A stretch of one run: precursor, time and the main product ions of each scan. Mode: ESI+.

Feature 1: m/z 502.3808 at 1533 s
MAIN PEAKS: [291.230, 359.201, 485.348]
OTHER PEAKS: [96.043, 97.061, 107.043, 109.086, 119.086, 122.075, 233.816, 248.217, 255.950, 269.230, 271.232, 273.314, 277.223, 279.187, 280.182, 285.286, 292.244, 295.214, 303.167, 306.175, 315.165, 335.260, 347.255, 360.218, 361.211, 373.214, 401.223, 424.165, 441.317, 451.388, 485.514, 486.355, 487.355]

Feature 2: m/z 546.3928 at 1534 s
MAIN PEAKS: [291.230, 335.257, 403.233, 529.375, 530.370]
OTHER PEAKS: [91.049, 103.044, 105.070, 107.082, 117.069, 118.069, 121.067, 133.092, 147.077, 270.213, 275.111, 281.202, 292.225, 293.234, 297.175, 307.203, 315.174, 316.188, 317.267, 336.250, 359.210, 369.150, 404.049, 404.234, 405.286, 408.125, 409.297, 485.349, 491.408, 525.878, 543.412]

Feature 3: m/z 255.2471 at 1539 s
MAIN PEAKS: [130.157]
OTHER PEAKS: [93.063, 95.079, 96.088, 99.086, 100.070, 108.090, 109.097, 110.051, 111.073, 123.109, 128.906, 129.048, 131.160, 137.092, 156.174]

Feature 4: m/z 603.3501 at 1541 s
MAIN PEAKS: [600.427, 601.434, 603.349]
OTHER PEAKS: [96.076, 105.066, 107.090, 128.143, 258.097, 291.086, 333.119, 334.227, 349.249, 351.150, 352.149, 353.147, 374.164, 375.155, 375.249, 376.178, 378.190, 411.358, 412.351, 431.248, 442.232, 443.220, 444.222, 449.299, 462.264, 474.207, 475.194, 476.205, 478.230, 569.368, 570.368, 571.377, 588.395]

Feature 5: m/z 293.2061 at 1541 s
MAIN PEAKS: [95.050, 103.056, 132.090, 263.210, 275.195, 277.216, 291.193]

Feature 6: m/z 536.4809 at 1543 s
MAIN PEAKS: [268.230, 534.407]
OTHER PEAKS: [93.064, 95.081, 96.077, 108.090, 109.101, 110.099, 111.073, 135.113, 264.226, 267.245, 270.236, 276.222, 278.211, 280.211, 282.253, 290.122, 290.248, 290.326, 293.207, 294.240, 306.244, 307.287, 344.140, 440.364, 456.416, 484.425, 501.449, 502.434, 518.469, 519.452, 520.437, 521.367, 533.375, 534.240]

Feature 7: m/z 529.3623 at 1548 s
MAIN PEAKS: [95.083, 107.084, 109.097, 125.097, 240.233, 301.132, 311.221, 475.409, 492.445, 493.444, 527.310, 529.362]
OTHER PEAKS: [91.052, 92.046, 111.116, 263.232, 270.038, 272.229, 277.205, 291.256, 297.259, 306.162, 321.247, 322.212, 391.238, 393.254, 403.227, 419.252, 424.906, 457.387, 461.329, 476.395, 489.766, 509.418, 515.400, 526.285]

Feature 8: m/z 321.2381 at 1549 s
MAIN PEAKS: [96.044, 285.213, 321.238]
OTHER PEAKS: [76.946, 103.052, 105.062, 111.109, 115.052, 134.062, 141.070, 262.956, 274.809, 279.197, 282.833, 286.209, 288.234, 305.250, 315.250, 319.122]

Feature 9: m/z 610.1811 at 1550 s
MAIN PEAKS: [355.069, 355.259, 356.069, 557.416]
OTHER PEAKS: [105.064, 109.098, 121.098, 266.998, 268.989, 281.051, 283.029, 285.008, 287.009, 299.062, 300.057, 301.054, 356.270, 357.066, 371.104, 372.094, 373.079, 373.270, 374.268, 402.967, 415.035, 418.988, 489.056, 521.398, 539.409, 540.410, 558.417, 559.426, 575.427, 577.127, 578.134, 610.181]

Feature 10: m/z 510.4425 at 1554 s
MAIN PEAKS: [507.337, 508.336]
OTHER PEAKS: [105.073, 107.092, 108.080, 109.096, 112.081, 114.116, 119.079, 122.097, 123.111, 125.090, 132.076, 265.274, 266.227, 268.234, 270.245, 282.240, 284.260, 293.198, 322.256, 322.396, 369.274, 381.325, 423.318, 437.335, 439.352, 452.137, 455.375, 457.353, 457.470, 458.361, 490.332, 492.382, 494.033, 494.428]

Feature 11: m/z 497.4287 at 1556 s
MAIN PEAKS: [95.080, 109.099, 270.245, 271.228]
OTHER PEAKS: [96.090, 105.071, 111.111, 114.090, 116.072, 130.039, 144.101, 228.170, 270.038, 271.036, 272.233, 273.233, 282.231, 291.228, 313.203, 335.194, 336.839, 359.214, 371.255, 397.738, 411.276, 425.186, 443.268, 451.713, 458.217, 464.439, 478.427, 478.570, 479.245, 485.348, 494.377, 495.380]

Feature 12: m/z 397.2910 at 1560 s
MAIN PEAKS: [380.259, 381.261]
OTHER PEAKS: [92.048, 98.004, 99.026, 100.105, 105.068, 108.083, 117.066, 120.059, 123.024, 126.038, 127.043, 130.159, 159.106, 160.886, 163.106, 172.063, 255.246, 272.242, 286.219, 291.248, 293.774, 299.168, 301.168, 326.274, 338.037, 348.237, 361.251, 368.177, 377.176, 379.922, 380.883, 382.266, 394.255, 395.275]

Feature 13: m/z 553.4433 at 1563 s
MAIN PEAKS: [550.442, 551.442, 553.442]
OTHER PEAKS: [97.061, 105.055, 132.104, 268.069, 268.212, 278.225, 284.697, 291.152, 293.140, 297.207, 298.194, 299.329, 317.307, 328.103, 329.197, 343.134, 365.277, 371.230, 407.297, 415.311, 419.772, 428.316, 435.319, 447.297, 479.272, 487.335, 501.604, 533.297, 536.463, 544.782, 547.392, 550.983, 551.149]

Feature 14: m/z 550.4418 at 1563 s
MAIN PEAKS: [550.440]
OTHER PEAKS: [112.079, 278.202, 280.220, 291.221, 292.237, 321.233, 354.275, 405.236, 417.252, 530.374, 531.367, 547.407, 548.414]

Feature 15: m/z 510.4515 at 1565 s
MAIN PEAKS: [109.098, 270.244, 284.254, 373.227, 375.239, 376.319, 491.420, 494.412, 495.435, 507.350, 508.344]
OTHER PEAKS: [91.056, 95.081, 120.043, 121.106, 122.094, 125.094, 135.117, 147.116, 173.078, 254.247, 255.244, 256.244, 266.232, 268.228, 281.245, 292.956, 295.241, 331.229, 335.274, 365.275, 409.232, 423.292, 457.381, 494.542, 508.074]

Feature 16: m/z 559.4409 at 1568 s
MAIN PEAKS: [559.444]
OTHER PEAKS: [95.085, 107.079, 111.111, 256.083, 264.191, 265.220, 268.210, 271.134, 276.221, 278.211, 280.223, 285.188, 289.212, 290.212, 292.221, 300.064, 306.230, 307.108, 309.240, 311.257, 339.157, 363.179, 364.436, 376.244, 421.235, 423.310, 438.323, 442.875, 505.428, 506.440, 507.370, 508.377, 526.418, 542.342, 557.429]

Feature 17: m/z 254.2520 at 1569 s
MAIN PEAKS: [91.051, 93.067, 95.080, 97.095, 99.072, 100.079, 114.105, 115.983, 123.111, 130.175, 135.112, 139.109, 142.123, 172.093, 184.158, 254.255]
OTHER PEAKS: [96.117, 98.062, 103.047, 107.086, 109.094, 110.986, 111.102, 125.122, 128.096]

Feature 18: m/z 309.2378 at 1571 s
MAIN PEAKS: [93.951, 105.068, 144.084, 147.110, 263.219, 289.911, 291.175, 294.170, 307.109, 307.192, 309.242]
OTHER PEAKS: [301.356, 307.383]

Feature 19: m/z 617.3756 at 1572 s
MAIN PEAKS: [105.068, 364.281, 615.424]
OTHER PEAKS: [106.076, 272.174, 278.221, 301.128, 301.210, 303.215, 311.144, 329.198, 330.204, 334.230, 339.246, 348.203, 350.234, 351.107, 352.257, 357.069, 358.060, 359.058, 360.065, 365.279, 373.214, 426.163, 430.385, 479.278, 504.790, 540.426, 554.367, 562.548, 568.144, 583.443, 585.404, 602.243, 615.123]

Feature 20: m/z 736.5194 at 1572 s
MAIN PEAKS: [364.280, 423.304, 551.506, 719.495, 734.490, 736.515]
OTHER PEAKS: [105.063, 119.081, 121.065, 268.221, 279.145, 295.683, 299.250, 309.209, 338.104, 338.736, 342.354, 395.276, 396.291, 425.206, 434.282, 435.192, 450.350, 456.185, 523.413, 527.321, 530.295, 566.603, 579.338, 599.424, 600.438, 603.444, 700.517, 702.401, 720.513, 733.521]

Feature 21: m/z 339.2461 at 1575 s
MAIN PEAKS: [95.094, 100.072, 105.065, 223.206, 271.083, 279.131, 280.250, 301.141, 304.133, 312.943, 316.031, 336.305, 337.233]
OTHER PEAKS: [91.053, 110.004, 111.071, 268.252, 276.120, 278.106, 278.235, 281.194, 302.024, 319.098, 324.236, 337.681]

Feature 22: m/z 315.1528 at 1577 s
MAIN PEAKS: [315.153]
OTHER PEAKS: [93.068, 105.060, 107.079, 109.097, 112.104, 124.120, 129.088, 131.028, 149.958, 153.006, 158.037, 237.942, 259.110, 259.994, 269.190, 275.174, 284.097, 286.154, 313.210, 313.348]

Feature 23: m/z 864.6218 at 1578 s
MAIN PEAKS: [280.223, 299.345, 304.175, 315.163, 327.208, 350.277, 362.219, 370.190, 409.324, 420.962, 423.279, 429.051, 447.868, 450.371, 456.190, 465.348, 467.429, 474.352, 494.240, 515.239, 521.329, 524.394, 525.175, 528.204, 529.841, 539.425, 543.123, 544.288, 554.413, 576.442, 594.246, 660.448, 669.276, 684.078, 694.334, 722.555]

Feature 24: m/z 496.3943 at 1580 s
MAIN PEAKS: [286.236, 496.400]
OTHER PEAKS: [91.052, 93.061, 95.078, 107.088, 109.100, 110.100, 111.018, 112.035, 115.932, 117.071, 121.094, 268.130, 268.225, 270.030, 270.245, 272.283, 276.166, 287.234, 296.193, 315.156, 316.166, 324.181, 364.286, 396.314, 412.437, 427.211, 431.249, 441.317, 450.452, 459.273, 477.214, 478.377, 479.248, 494.369]

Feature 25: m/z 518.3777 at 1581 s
MAIN PEAKS: [518.380]
OTHER PEAKS: [97.079, 107.085, 109.100, 119.075, 123.124, 131.078, 133.090, 265.193, 270.081, 280.203, 288.085, 293.170, 311.110, 317.202, 320.175, 326.307, 332.130, 342.158, 364.299, 368.370, 374.111, 375.307, 393.343, 395.327, 397.379, 404.134, 411.329, 439.317, 440.319, 474.231, 485.388, 500.401, 515.230, 515.362, 516.360]

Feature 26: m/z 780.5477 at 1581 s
MAIN PEAKS: [780.546]
OTHER PEAKS: [91.046, 117.092, 165.098, 274.157, 299.257, 328.233, 349.264, 350.292, 358.168, 359.217, 364.276, 365.291, 366.270, 370.199, 371.985, 380.302, 386.792, 395.361, 415.262, 421.129, 423.299, 431.242, 440.032, 440.144, 442.279, 623.363, 640.462, 645.467, 647.428, 651.180, 668.364, 763.525, 764.519, 765.529, 766.518]

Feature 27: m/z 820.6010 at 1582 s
MAIN PEAKS: [423.304, 550.425, 551.455, 803.582, 804.574, 820.598]
OTHER PEAKS: [133.141, 250.189, 251.718, 260.140, 297.102, 328.241, 329.236, 364.293, 365.266, 401.210, 415.027, 472.228, 473.163, 479.333, 480.203, 480.323, 511.995, 515.301, 535.440, 552.436, 569.276, 569.373, 624.337, 685.357, 716.503, 748.301, 755.014, 777.150, 782.374, 807.562]

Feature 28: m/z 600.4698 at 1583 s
MAIN PEAKS: [415.249]
OTHER PEAKS: [95.081, 159.115, 270.028, 280.218, 293.165, 294.152, 300.190, 308.222, 309.240, 315.159, 316.167, 319.237, 322.131, 324.387, 327.206, 330.276, 341.338, 363.051, 364.280, 368.418, 397.235, 413.261, 416.269, 417.284, 461.218, 469.302, 492.329, 513.358, 515.215, 563.497, 564.452, 580.502, 583.444, 584.453, 598.421]

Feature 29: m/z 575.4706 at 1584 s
MAIN PEAKS: [575.472]
OTHER PEAKS: [105.066, 106.070, 109.058, 124.069, 140.001, 148.140, 263.185, 274.198, 278.104, 286.203, 301.166, 303.224, 315.161, 333.267, 337.236, 357.291, 363.237, 364.265, 365.266, 375.207, 401.359, 405.306, 413.285, 438.247, 439.279, 446.308, 471.323, 492.440, 517.387, 524.285, 538.171, 544.297, 555.464, 558.326, 573.408]

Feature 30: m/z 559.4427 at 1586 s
MAIN PEAKS: [559.441]
OTHER PEAKS: [107.086, 123.116, 142.094, 148.124, 251.201, 269.212, 270.191, 276.190, 278.225, 280.240, 283.194, 290.217, 291.228, 292.229, 293.221, 299.260, 311.106, 315.246, 339.284, 364.280, 365.264, 371.229, 374.199, 376.268, 397.366, 399.308, 405.305, 423.305, 465.363, 473.232, 500.278, 542.380, 545.282, 556.369, 557.354]

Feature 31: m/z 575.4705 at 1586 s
MAIN PEAKS: [575.470]
OTHER PEAKS: [105.065, 106.075, 167.107, 270.214, 275.171, 278.220, 290.209, 302.174, 303.171, 308.274, 311.277, 347.099, 350.307, 354.057, 357.237, 362.240, 363.240, 364.286, 371.193, 385.232, 403.231, 437.208, 439.818, 441.302, 447.170, 455.256, 463.296, 478.224, 501.103, 508.129, 514.423, 516.591, 521.310, 522.601, 573.415]

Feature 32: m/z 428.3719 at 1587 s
MAIN PEAKS: [91.046, 95.081, 97.072, 100.067, 107.079, 108.085, 109.098, 111.080, 115.050, 118.063, 125.087, 135.107, 157.087, 158.971, 199.125, 268.276, 270.021, 272.234, 274.127, 292.062, 293.143, 301.228, 315.182, 322.243, 330.256, 336.132, 337.988, 363.273, 365.209, 365.293, 368.341, 379.197, 410.344, 411.194, 426.390]
OTHER PEAKS: [293.329]

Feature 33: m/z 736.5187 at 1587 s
MAIN PEAKS: [719.498, 736.522]
OTHER PEAKS: [89.054, 109.094, 122.059, 133.086, 297.128, 309.175, 311.124, 313.963, 317.205, 325.156, 327.098, 342.296, 343.201, 346.739, 349.274, 351.180, 353.215, 364.276, 365.276, 395.273, 423.176, 423.305, 424.288, 450.195, 450.390, 451.350, 551.506, 571.467, 631.412, 702.481, 720.505, 721.465, 733.520, 734.479]

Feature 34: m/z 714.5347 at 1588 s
MAIN PEAKS: [299.260, 364.264, 523.467, 524.472, 615.414, 659.480, 714.525]
OTHER PEAKS: [107.084, 277.170, 278.195, 291.207, 300.253, 309.206, 364.377, 366.287, 371.216, 376.284, 385.276, 389.303, 419.207, 465.321, 515.249, 520.615, 521.405, 525.469, 557.419, 559.425, 575.477, 603.414, 613.406, 631.430, 660.472, 661.503, 677.498, 698.497, 712.409]

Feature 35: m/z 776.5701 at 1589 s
MAIN PEAKS: [759.556, 776.568]
OTHER PEAKS: [107.052, 174.129, 293.924, 309.197, 312.128, 353.205, 364.277, 365.281, 371.256, 373.090, 390.180, 396.228, 430.917, 435.192, 436.223, 437.324, 440.851, 507.129, 507.324, 512.349, 515.206, 539.380, 547.233, 569.276, 601.403, 605.548, 606.545, 607.578, 624.987, 628.153, 642.481, 659.450, 759.339, 760.549]

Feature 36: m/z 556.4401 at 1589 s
MAIN PEAKS: [268.232, 269.228, 292.224, 371.226, 372.228, 423.292, 539.419, 556.433]
OTHER PEAKS: [95.083, 100.037, 105.068, 107.079, 109.104, 113.097, 144.101, 147.108, 270.030, 279.229, 284.220, 291.227, 300.142, 301.149, 302.175, 311.108, 373.237, 417.244, 424.303, 477.251, 492.433, 536.353, 538.432, 541.427, 543.358, 549.298, 554.423, 554.556]

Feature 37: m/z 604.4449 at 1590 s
MAIN PEAKS: [447.250, 587.409, 604.443]
OTHER PEAKS: [117.086, 264.081, 264.177, 266.204, 292.226, 294.224, 296.184, 301.136, 303.241, 305.253, 311.128, 320.093, 337.237, 349.265, 352.199, 355.111, 361.145, 364.274, 365.266, 387.283, 399.232, 411.388, 444.321, 448.268, 450.348, 467.257, 511.354, 519.380, 539.404, 588.407, 589.433, 601.464, 602.444]

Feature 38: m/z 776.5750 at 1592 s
MAIN PEAKS: [760.544, 776.569]
OTHER PEAKS: [133.080, 278.090, 280.277, 285.068, 290.257, 292.090, 309.173, 317.118, 324.966, 331.251, 353.237, 364.286, 365.295, 373.065, 392.195, 393.396, 408.141, 423.299, 430.917, 436.318, 455.352, 494.209, 508.531, 513.154, 517.431, 521.207, 544.404, 593.374, 605.545, 606.550, 607.540, 653.380, 692.433, 759.538]

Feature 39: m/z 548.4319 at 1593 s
MAIN PEAKS: [548.426]
OTHER PEAKS: [105.069, 129.067, 135.104, 276.225, 280.226, 291.230, 292.227, 294.232, 295.227, 309.238, 327.196, 335.249, 359.200, 364.274, 403.230, 404.241, 412.275, 413.275, 415.270, 511.384, 529.367, 530.400, 532.294, 545.298, 545.479, 546.403]

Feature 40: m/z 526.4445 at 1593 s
MAIN PEAKS: [95.078, 105.068, 269.213, 270.231, 492.439, 524.402]
OTHER PEAKS: [91.050, 97.063, 100.084, 107.084, 109.100, 111.110, 114.089, 119.082, 121.098, 135.124, 240.226, 251.197, 252.232, 256.210, 268.238, 270.032, 271.236, 303.181, 385.272, 474.410, 491.371, 493.450, 506.429, 507.421, 508.411, 509.421, 510.456, 511.461, 512.326, 523.400]

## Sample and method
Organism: Bacteria (unidentified marine isolate)
MS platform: micrOTOF-Q II
Method: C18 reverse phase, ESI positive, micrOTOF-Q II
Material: bacterial culture extract
Insecticidal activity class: C
Medium: A1 liquid medium
Extract: ethyl acetate
Dataset: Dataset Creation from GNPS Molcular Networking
